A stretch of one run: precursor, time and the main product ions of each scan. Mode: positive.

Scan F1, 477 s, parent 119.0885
very strong [>50%]: 118.086
medium [4-15%]: 118.123 118.964 119.089

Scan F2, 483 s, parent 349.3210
very strong [>50%]: 349.325
strong [15-50%]: 139.087
medium [4-15%]: 123.091 133.083 135.092 140.901 161.063 180.911 181.916 184.883 193.985 215.878 216.920 233.101 233.903 290.161 301.125 302.800 303.827 310.841 331.307 347.147 347.176

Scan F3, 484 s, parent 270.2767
very strong [>50%]: 270.280
medium [4-15%]: 85.105 211.057 236.117
weak [<4%]: 135.001 155.807 184.887

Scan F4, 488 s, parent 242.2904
very strong [>50%]: 116.060 184.884 227.175
strong [15-50%]: 85.101 118.974 164.083 171.078 220.073

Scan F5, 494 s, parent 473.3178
very strong [>50%]: 249.067 305.129 361.196 473.313
strong [15-50%]: 250.075 307.148 362.191 417.263 418.253 471.342
medium [4-15%]: 155.017 169.032 173.035 199.018 215.103 216.930 224.105 284.819 298.226 306.079 306.143 331.005 363.200 368.347 392.321 424.745 449.940 470.773

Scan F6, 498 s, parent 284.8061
very strong [>50%]: 111.113 130.999 233.898 238.878
strong [15-50%]: 84.081 90.976 97.104 195.886 225.113 230.880 240.054 265.245

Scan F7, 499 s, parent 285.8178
very strong [>50%]: 284.294
medium [4-15%]: 85.101 90.977 188.120 279.916
weak [<4%]: 84.080 247.089 266.253

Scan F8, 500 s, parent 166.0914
very strong [>50%]: 124.086
strong [15-50%]: 125.089
medium [4-15%]: 83.058 84.046 120.057 120.075 125.062 125.112 148.076 149.089 151.066

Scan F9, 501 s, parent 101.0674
very strong [>50%]: 101.071
medium [4-15%]: 98.007 99.081

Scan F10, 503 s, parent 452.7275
very strong [>50%]: 436.415
strong [15-50%]: 270.314 342.152 437.425
medium [4-15%]: 90.976 138.124 179.046 184.130 187.040 189.023 203.029 205.906 226.954 245.191 284.816 285.815 308.813 312.003 320.870 346.778 371.140 407.389 408.406 416.156 437.748 449.153 450.252 450.407

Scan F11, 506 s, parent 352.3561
very strong [>50%]: 352.357
strong [15-50%]: 284.818
medium [4-15%]: 135.091 138.122 158.965 184.074 217.073 226.952 294.157 294.277 311.135 350.267 350.377

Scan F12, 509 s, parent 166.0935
very strong [>50%]: 124.085 166.097
medium [4-15%]: 83.058 125.085 126.088 149.063 149.093

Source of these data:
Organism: Homo sapiens
MS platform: impact
Run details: extract: ethanol-water (9:1); method: C18 reverse phase, ESI positive, Maxis Impact HD; time: day 24; material: feces; clinical group: healthy
Title: Malawi Legume Study
Accession: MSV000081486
